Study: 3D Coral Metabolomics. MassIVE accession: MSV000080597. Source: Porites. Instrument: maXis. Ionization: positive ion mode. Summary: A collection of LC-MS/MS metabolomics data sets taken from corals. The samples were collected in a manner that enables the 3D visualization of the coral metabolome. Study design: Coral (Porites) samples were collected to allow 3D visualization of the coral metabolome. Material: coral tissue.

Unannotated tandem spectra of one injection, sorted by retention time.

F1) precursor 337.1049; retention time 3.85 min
        mass/charge  Relative intensity
           170.0630                 190
           184.1085                 205
           214.1165                 192
           215.0851                 272
           227.1141                 230
           229.0934                 213
           229.1331                 509
           239.1125                 177
           241.0974                 199
           242.1021                 196
           243.1103                 543
           257.1280                 999
           259.1439                 180
           285.1210                 391

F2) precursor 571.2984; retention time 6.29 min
        mass/charge  Relative intensity
            82.9580                  42
           102.8909                  49
           105.0659                  52
           222.1093                  43
           234.1077                  96
           237.2027                  42
           326.2035                  49
           333.1770                  99
           405.1544                  44
           472.2279                 314
           473.2302                 158
           499.2749                  75
           543.4053                  46
           571.2976                 999

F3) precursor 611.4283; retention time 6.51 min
        mass/charge  Relative intensity
           133.1046                 150
           310.9298                 116
           317.2075                 999
           317.2592                 164
           331.9506                 118
           343.2268                 180
           354.2722                 120
           371.2094                 134
           387.1563                 120
           393.1913                 128
           439.3102                 138
           541.0339                 126
           609.2394                 162
           609.3102                 154

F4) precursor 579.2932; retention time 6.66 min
        mass/charge  Relative intensity
           109.0996                  79
           133.1003                  88
           137.0974                 117
           225.1473                  79
           270.3084                  98
           279.1834                  80
           280.1441                  83
           295.2241                  83
           301.1408                 999
           302.1439                 119
           303.9077                  97
           355.1454                  92
           489.3449                  83
           516.3870                  86

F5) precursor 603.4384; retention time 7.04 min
        mass/charge  Relative intensity
           182.1895                  60
           218.1678                  57
           301.1399                  22
           302.2248                 999
           303.2267                 218
           304.2222                 315
           305.2246                  49

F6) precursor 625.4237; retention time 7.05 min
        mass/charge  Relative intensity
           113.0612                  60
           232.8325                  58
           302.2248                  54
           304.2216                  58
           321.2373                  66
           324.2044                 999
           325.2095                 357
           326.2014                 344
           327.2019                 123
           385.8322                  56
           425.7349                  55
           455.1757                  63
           555.2805                  52
           622.0145                  64

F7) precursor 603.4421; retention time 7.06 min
        mass/charge  Relative intensity
           102.0923                  27
           156.1141                  32
           182.1945                  38
           183.2071                  26
           218.1671                  76
           220.0139                  27
           221.1624                  26
           225.8638                  30
           302.1457                  41
           302.2253                 999
           303.2276                 244
           304.2221                 381
           305.2267                  28
           499.2935                  26

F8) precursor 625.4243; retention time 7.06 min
        mass/charge  Relative intensity
           161.0404                  82
           173.1279                  86
           183.0645                  88
           225.2608                  78
           302.2251                 173
           302.2778                  82
           303.2265                  80
           323.2520                  78
           324.2057                 999
           325.2115                 168
           326.2047                 565
           327.2219                  82
           337.1034                  80
           448.0204                  80

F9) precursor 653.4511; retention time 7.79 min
        mass/charge  Relative intensity
           165.0354                  84
           176.0698                  91
           244.1039                  84
           320.1359                  74
           329.2120                  73
           337.1071                 104
           346.2414                  90
           349.2112                 999
           349.2590                  74
           350.2173                 266
           363.1356                  84
           403.1843                  77
           432.7118                  76
           507.0118                 101

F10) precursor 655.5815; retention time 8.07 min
        mass/charge  Relative intensity
           167.0717                  73
           304.7606                  82
           332.9661                  74
           337.1073                 126
           338.1021                 109
           339.2869                 999
           339.3305                 112
           340.2892                 303
           340.7113                  95
           341.2854                  73
           356.1649                  83
           442.2408                  83
           456.2495                  89
           513.4051                  82

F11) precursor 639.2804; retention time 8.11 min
        mass/charge  Relative intensity
           191.0269                 211
           296.8622                 188
           310.7587                 182
           387.1963                 182
           434.8767                 190
           479.2357                 436
           493.2629                 325
           500.4738                 320
           537.2569                 246
           552.2678                 999
           553.2690                 539
           554.2842                 214
           579.2639                 264
           639.2827                 436

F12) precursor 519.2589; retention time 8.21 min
        mass/charge  Relative intensity
           105.0680                  76
           108.0144                  66
           135.1146                  65
           139.0737                  67
           150.0615                  65
           164.9282                  80
           217.1953                  70
           355.1568                  67
           362.1437                  71
           379.3008                  72
           400.2758                  70
           463.2766                  76
           517.3613                  69
           519.2606                 999
